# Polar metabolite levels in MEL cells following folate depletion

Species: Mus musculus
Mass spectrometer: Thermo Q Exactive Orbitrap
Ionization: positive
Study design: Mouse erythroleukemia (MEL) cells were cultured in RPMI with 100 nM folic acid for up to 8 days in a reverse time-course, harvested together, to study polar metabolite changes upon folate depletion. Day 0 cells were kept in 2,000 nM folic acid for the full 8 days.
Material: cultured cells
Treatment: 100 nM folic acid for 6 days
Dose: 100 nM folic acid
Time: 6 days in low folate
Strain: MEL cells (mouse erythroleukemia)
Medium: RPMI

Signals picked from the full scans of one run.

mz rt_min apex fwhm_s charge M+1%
414.245 4.93 7.0e4 9 - -
121.078 4.93 6.4e4 9 - -
254.211 4.93 6.3e4 4 - -
365.207 4.93 5.9e4 6 - -
513.448 4.93 5.8e4 6 - -
171.103 4.95 2.0e5 19 - -
166.097 4.95 1.2e5 12 - -
227.175 4.95 1.1e5 150 - -
620.436 4.95 1.1e5 252 - -
155.107 4.95 9.0e4 150 - -
178.072 4.95 8.6e4 31 - -
198.096 4.95 8.0e4 13 - -
201.087 4.95 7.8e4 29 - -
170.118 4.95 7.5e4 10 - -
718.538 4.95 5.9e4 7 - -
272.138 4.95 5.8e4 16 - -
663.453 4.98 1.9e5 183 - -
335.192 4.98 1.2e5 28 - -
208.064 4.98 1.1e5 22 - -
768.551 4.98 9.4e4 15 - -
156.138 4.98 9.3e4 32 - -
290.135 4.98 9.0e4 8 - -
166.029 4.98 7.3e4 6 - -
344.316 4.98 7.1e4 4 - -
84.509 4.98 6.5e4 9 - -
294.154 4.98 5.9e4 12 - -
418.047 4.98 5.6e4 13 - -
185.092 4.98 5.5e4 7 - -
255.128 4.98 5.5e4 16 - -
166.094 5.00 2.3e5 7 - -
234.145 5.00 7.5e4 9 - -
117.139 5.00 6.0e4 13 - -
340.259 5.00 5.4e4 7 - -
286.165 5.00 5.4e4 4 - -
254.125 5.02 4.7e5 19 - -
270.119 5.02 2.2e5 19 - -
297.058 5.02 2.2e5 255 - -
156.102 5.02 7.8e4 25 - -
157.170 5.02 7.4e4 32 - -
326.196 5.02 6.1e4 9 - -
253.117 5.05 3.4e5 19 - -
269.135 5.05 1.2e5 13 - -
763.593 5.05 7.0e4 6 - -
268.103 5.05 5.3e4 4 - -
158.137 5.07 8.5e4 56 - -
256.227 5.07 5.9e4 22 - -
168.065 5.07 5.6e4 7 - -
718.537 5.10 5.4e4 6 - -
155.056 5.12 1.7e5 23 - -
184.206 5.12 1.3e5 38 - -
212.149 5.12 1.1e5 23 - -
139.098 5.14 6.6e5 19 - -
143.154 5.14 4.2e5 308 - -
125.082 5.14 2.8e5 9 - -
140.082 5.14 2.8e5 4 - -
122.071 5.14 1.8e5 6 - -
127.087 5.14 1.4e5 13 - -
166.097 5.14 1.3e5 48 - -
145.097 5.14 1.2e5 12 - -
83.060 5.14 1.1e5 58 - -
189.073 5.14 1.0e5 15 - -
425.931 5.14 8.3e4 4 - -
155.082 5.14 7.0e4 20 - -
195.088 5.14 5.7e4 16 - -
242.175 5.14 5.6e4 19 - -
202.035 5.17 1.1e5 90 - -
142.123 5.17 8.3e4 59 - -
184.133 5.17 7.4e4 55 - -
131.162 5.17 7.0e4 23 - -
142.086 5.17 6.0e4 10 - -
227.102 5.19 7.0e4 19 - -
211.169 5.19 7.0e4 20 - -
155.118 5.22 7.9e4 33 - -
144.927 5.24 1.2e5 33 - -
101.071 5.24 7.7e4 9 - -
179.067 5.27 8.2e4 15 - -
254.175 5.27 7.4e4 58 - -
266.091 5.27 5.8e4 26 - -
141.066 5.27 5.8e4 10 - -
120.065 5.27 5.5e4 19 - -
187.120 5.29 1.7e5 17 - -
120.102 5.29 1.5e5 15 - -
183.168 5.29 1.2e5 131 - -
139.018 5.29 7.5e4 23 - -
143.040 5.29 7.2e4 28 - -
172.097 5.29 5.9e4 15 - -
148.097 5.29 5.4e4 12 - -
228.098 5.32 7.9e5 20 1 10
455.188 5.32 2.3e5 13 1 23
182.104 5.32 1.3e5 19 - -
364.136 5.32 1.1e5 77 1 32
250.079 5.32 9.4e4 15 - -
127.123 5.32 9.2e4 17 - -
334.222 5.32 6.8e4 16 - -
158.081 5.32 6.2e4 6 - -
647.458 5.36 1.6e5 220 - -
148.025 5.36 8.5e4 44 - -
228.142 5.36 7.9e4 48 - -
123.040 5.36 7.8e4 36 - -
227.103 5.36 7.7e4 9 - -
173.128 5.36 6.3e4 15 - -
136.022 5.36 5.5e4 28 - -
209.154 5.36 5.5e4 13 - -
173.092 5.39 3.0e5 17 - -
330.060 5.39 1.2e5 64 - -
132.096 5.39 1.1e5 9 - -
773.624 5.39 6.7e4 9 - -
234.144 5.39 6.6e4 16 - -
164.044 5.39 6.5e4 12 - -
141.066 5.39 6.4e4 7 - -
288.112 5.39 5.6e4 17 - -
91.743 5.39 5.3e4 7 - -
262.144 5.39 5.3e4 15 - -
129.139 5.41 6.6e4 7 - -
189.087 5.41 6.5e4 32 - -
268.140 5.42 8.8e4 13 - -
273.157 5.44 1.2e5 13 - -
126.066 5.44 8.1e4 17 - -
140.082 5.44 7.6e4 7 - -
200.092 5.44 7.2e4 26 - -
168.138 5.46 1.6e5 312 - -
139.050 5.46 1.2e5 90 - -
261.121 5.46 7.1e4 29 - -
359.204 5.46 5.9e4 7 - -
183.149 5.48 1.8e5 148 - -
258.108 5.48 9.0e4 5 - -
91.743 5.48 7.8e4 13 - -
144.102 5.48 6.7e4 13 - -
209.092 5.51 2.7e5 19 - -
229.199 5.51 1.9e5 239 - -
250.051 5.51 1.3e5 23 - -
213.196 5.51 1.2e5 20 - -
773.623 5.51 1.0e5 13 - -
111.055 5.51 9.7e4 23 - -
692.557 5.51 9.0e4 14 - -
228.232 5.51 8.9e4 108 - -
774.597 5.51 8.1e4 30 - -
747.571 5.51 7.3e4 25 - -
295.154 5.51 6.7e4 4 - -
796.619 5.51 6.6e4 10 - -
178.072 5.51 6.2e4 10 - -
172.097 5.51 5.7e4 6 - -
175.119 5.51 5.4e4 23 - -
304.175 5.51 5.4e4 16 - -
243.170 5.53 4.9e5 22 - -
167.154 5.53 4.3e5 222 - -
87.100 5.53 4.0e5 20 - -
370.233 5.53 2.7e5 17 1 26
469.436 5.53 1.7e5 20 1 36
789.616 5.53 1.1e5 20 - -
140.082 5.53 1.0e5 6 - -
814.687 5.53 1.0e5 32 - -
257.153 5.53 9.7e4 8 - -
141.123 5.53 9.4e4 17 - -
814.631 5.53 9.3e4 9 - -
721.592 5.53 7.9e4 14 - -
756.551 5.53 7.6e4 7 - -
748.612 5.53 7.6e4 23 - -
281.175 5.53 7.5e4 29 - -
745.593 5.53 7.2e4 12 - -
305.171 5.53 6.8e4 16 - -
267.195 5.53 6.6e4 6 - -
192.065 5.53 6.2e4 7 - -
180.102 5.53 6.1e4 33 - -
328.211 5.53 5.5e4 4 - -
176.066 5.56 3.0e5 22 - -
138.122 5.56 1.6e5 17 - -
133.099 5.56 1.4e5 16 - -
211.200 5.56 1.4e5 77 - -
228.123 5.56 1.0e5 62 - -
770.604 5.56 9.7e4 22 - -
241.059 5.56 9.7e4 87 - -
772.583 5.56 8.9e4 26 - -
703.574 5.56 7.8e4 7 - -
216.058 5.56 7.8e4 26 - -
173.129 5.56 7.3e4 23 - -
614.482 5.56 6.8e4 16 - -
343.295 5.56 6.6e4 17 - -
258.170 5.56 6.1e4 6 - -
134.106 5.58 1.9e5 16 - -
125.107 5.58 9.4e4 51 - -
704.521 5.58 8.6e4 20 - -
768.588 5.58 8.5e4 27 - -
730.537 5.58 8.2e4 19 - -
209.069 5.58 7.2e4 14 - -
809.587 5.58 7.2e4 20 - -
154.084 5.58 6.7e4 12 - -
333.129 5.58 6.4e4 7 - -
254.211 5.58 5.6e4 6 - -
132.097 5.60 2.4e5 10 - -
132.108 5.60 2.1e5 6 - -
183.169 5.60 1.3e5 56 - -
269.211 5.60 8.4e4 115 - -
199.049 5.60 8.1e4 42 - -
132.061 5.60 7.4e4 17 - -
241.093 5.60 7.1e4 10 - -
294.181 5.60 5.5e4 6 - -
156.102 5.60 5.4e4 7 - -
139.114 5.63 1.5e5 16 - -
257.151 5.63 6.5e4 4 - -
221.092 5.65 2.3e5 19 - -
140.126 5.65 2.1e5 277 - -
281.086 5.65 1.6e5 9 - -
252.102 5.65 1.5e5 5 - -
98.096 5.65 1.2e5 72 - -
156.077 5.65 9.4e4 46 - -
170.117 5.65 8.2e4 58 - -
123.040 5.65 7.4e4 96 - -
272.138 5.65 5.7e4 23 - -
102.091 5.65 5.4e4 7 - -
318.227 5.65 5.3e4 4 - -
128.045 5.68 9.6e4 16 - -
400.243 5.68 7.6e4 10 - -
648.462 5.68 7.5e4 36 - -
155.118 5.68 6.8e4 26 - -
200.164 5.70 2.4e5 286 - -
186.149 5.70 1.3e5 282 - -
139.018 5.70 7.1e4 20 - -
256.227 5.70 6.0e4 13 - -
144.927 5.72 9.2e4 16 - -
332.145 5.72 6.6e4 10 - -
211.169 5.72 6.3e4 16 - -
429.279 5.72 6.2e4 7 - -
147.169 5.72 6.1e4 19 - -
260.149 5.72 6.0e4 4 - -
274.201 5.72 5.9e4 22 - -
156.138 5.72 5.6e4 17 - -
157.097 5.72 5.5e4 6 - -
132.107 5.75 1.1e5 6 - -
234.982 5.75 6.5e4 6 - -
162.069 5.77 1.7e5 10 - -
88.051 5.77 1.1e5 14 - -
570.457 5.77 6.0e4 6 - -
275.233 5.77 5.8e4 13 - -
245.149 5.77 5.7e4 17 - -
76.076 5.77 5.5e4 14 - -
383.399 5.80 7.2e5 16 - -
156.102 5.80 5.4e4 6 - -
290.123 5.82 6.4e4 37 - -
236.164 5.82 5.5e4 13 - -
210.196 5.84 7.3e5 174 - -
234.097 5.84 6.8e5 23 - -
130.086 5.84 2.1e5 20 - -
143.082 5.84 8.8e4 16 - -
308.091 5.84 8.2e4 7 - -
247.166 5.84 8.2e4 58 - -
129.066 5.84 6.8e4 19 - -
148.025 5.84 6.4e4 12 - -
216.087 5.84 5.6e4 9 - -
415.042 5.87 2.0e5 175 - -
344.163 5.87 1.7e5 25 - -
360.977 5.87 8.6e4 18 - -
228.142 5.87 6.6e4 6 - -
461.273 5.87 5.9e4 19 - -
160.152 5.89 1.2e5 146 - -
125.107 5.89 8.1e4 82 - -
772.584 5.89 5.9e4 13 - -
279.093 5.89 5.3e4 19 - -
126.054 5.92 4.2e5 17 - -
162.069 5.92 3.1e5 19 - -
297.165 5.92 2.8e5 20 - -
252.108 5.92 2.1e5 21 - -
235.101 5.92 7.8e4 9 - -
171.186 5.92 7.6e4 42 - -
134.033 5.92 5.7e4 12 - -
274.165 5.92 5.7e4 4 - -
258.170 5.92 5.3e4 10 - -
184.058 5.94 2.9e5 22 - -
274.089 5.94 1.6e5 16 - -
143.056 5.94 1.4e5 19 - -
115.061 5.94 1.3e5 17 - -
252.102 5.94 1.2e5 6 - -
162.066 5.94 1.1e5 10 - -
117.139 5.94 8.6e4 36 - -
153.051 5.94 7.1e4 13 - -
360.311 5.94 6.9e4 9 - -
162.086 5.94 6.8e4 13 - -
297.242 5.94 6.7e4 4 - -
266.091 5.94 5.9e4 6 - -
232.154 5.94 5.5e4 7 - -
162.069 5.96 3.6e5 16 - -
163.073 5.96 1.7e5 22 - -
300.120 5.96 1.1e5 12 - -
238.104 5.96 1.1e5 10 - -
116.045 5.96 9.4e4 19 - -
141.123 5.96 9.1e4 17 - -
250.051 5.96 7.2e4 49 - -
165.113 5.96 6.9e4 26 - -
227.103 5.96 6.2e4 7 - -
469.436 5.99 2.3e5 20 - -
273.119 5.99 2.0e5 14 - -
128.058 5.99 1.8e5 16 - -
131.162 5.99 1.4e5 27 - -
206.040 5.99 1.3e5 23 - -
138.122 5.99 9.2e4 14 - -
257.153 5.99 9.0e4 20 - -
283.190 5.99 8.0e4 4 - -
570.457 5.99 7.4e4 9 - -
147.168 5.99 6.9e4 13 - -
354.285 5.99 6.4e4 7 - -
168.158 5.99 6.3e4 11 - -
134.109 5.99 6.2e4 10 - -
550.629 5.99 6.1e4 7 - -
614.483 5.99 5.8e4 14 - -
747.573 5.99 5.5e4 16 - -
84.044 6.01 3.8e5 24 - -
114.055 6.01 2.5e5 68 - -
133.099 6.01 1.4e5 14 - -
127.073 6.01 1.1e5 17 - -
383.202 6.01 9.4e4 12 - -
159.169 6.01 9.3e4 30 - -
314.146 6.01 9.0e4 7 - -
814.685 6.01 8.4e4 13 - -
138.055 6.01 8.3e4 20 - -
155.118 6.01 6.8e4 7 - -
371.326 6.01 6.5e4 79 - -
370.233 6.04 2.8e5 18 1 28
471.105 6.04 9.9e4 19 - -
148.025 6.04 9.4e4 11 - -
134.118 6.04 9.4e4 32 - -
425.301 6.04 7.9e4 6 - -
155.107 6.04 7.0e4 14 - -
266.091 6.04 6.9e4 6 - -
766.534 6.04 6.9e4 9 - -
136.022 6.04 6.5e4 36 - -
272.138 6.04 5.5e4 14 - -
132.107 6.06 2.2e5 14 - -
132.096 6.06 1.8e5 11 - -
226.191 6.06 5.4e4 10 - -
418.949 6.06 5.3e4 7 - -
269.088 6.08 2.3e5 19 1 13
356.279 6.08 9.2e4 9 - -
378.357 6.08 6.3e4 4 - -
169.170 6.08 6.0e4 6 - -
129.102 6.08 5.8e4 9 - -
243.207 6.08 5.7e4 13 - -
470.439 6.08 5.3e4 20 - -
137.046 6.11 3.7e5 23 - -
377.251 6.11 5.8e4 11 - -
252.119 6.13 6.7e4 16 - -
680.479 6.16 7.6e4 26 - -
648.462 6.16 6.5e4 14 - -
291.070 6.16 6.4e4 20 - -
570.457 6.16 6.3e4 6 - -
252.053 6.16 5.9e4 9 - -
126.066 6.16 5.9e4 20 - -
323.145 6.23 6.2e4 12 - -
300.216 6.23 5.7e4 13 - -
127.087 6.23 5.4e4 13 - -
384.403 6.23 1.8e5 68 - -
199.180 6.25 6.0e5 27 1 13
258.108 6.25 6.5e4 16 - -
332.163 6.25 6.4e4 23 - -
200.128 6.25 5.6e4 20 - -
157.170 6.28 6.0e4 10 - -
340.971 6.28 5.4e4 12 - -
185.165 6.30 2.7e5 46 1 13
154.086 6.30 5.5e4 9 - -
151.057 6.32 8.7e4 14 - -
295.023 6.32 6.5e4 23 - -
166.107 6.32 6.2e4 19 - -
168.158 6.32 5.4e4 9 - -
210.061 6.35 5.7e5 29 1 7
238.092 6.35 1.7e5 16 - -
243.053 6.35 7.7e4 22 - -
184.133 6.35 7.0e4 54 - -
448.991 6.35 5.8e4 39 - -
235.092 6.37 3.5e5 40 - -
159.092 6.37 1.9e5 20 - -
227.079 6.37 7.6e4 13 - -
342.227 6.37 6.1e4 10 - -
169.134 6.37 5.4e4 19 - -
199.107 6.40 5.3e5 20 - -
207.061 6.40 3.3e5 38 - -
104.053 6.40 3.2e5 23 - -
116.126 6.40 1.2e5 248 - -
264.155 6.40 1.1e5 30 - -
162.112 6.40 7.7e4 22 - -
570.457 6.40 6.5e4 56 - -
720.587 6.40 5.8e4 7 - -
158.068 6.42 6.2e5 20 - -
182.190 6.42 3.6e5 27 - -
109.063 6.42 2.2e5 20 - -
358.980 6.42 1.4e5 111 - -
155.075 6.42 1.2e5 20 - -
146.060 6.42 1.0e5 14 - -
162.998 6.42 9.7e4 76 - -
166.053 6.42 9.1e4 22 - -
193.054 6.42 8.6e4 29 - -
238.180 6.42 6.9e4 65 - -
451.007 6.42 5.3e4 40 - -
353.191 6.43 7.6e4 18 - -
155.069 6.44 6.2e5 22 - -
148.043 6.44 2.7e5 23 - -
154.056 6.44 2.0e5 20 - -
203.103 6.44 1.7e5 29 - -
157.071 6.44 1.3e5 22 - -
215.131 6.44 1.2e5 19 - -
140.044 6.44 1.2e5 23 - -
102.055 6.44 7.7e4 38 - -
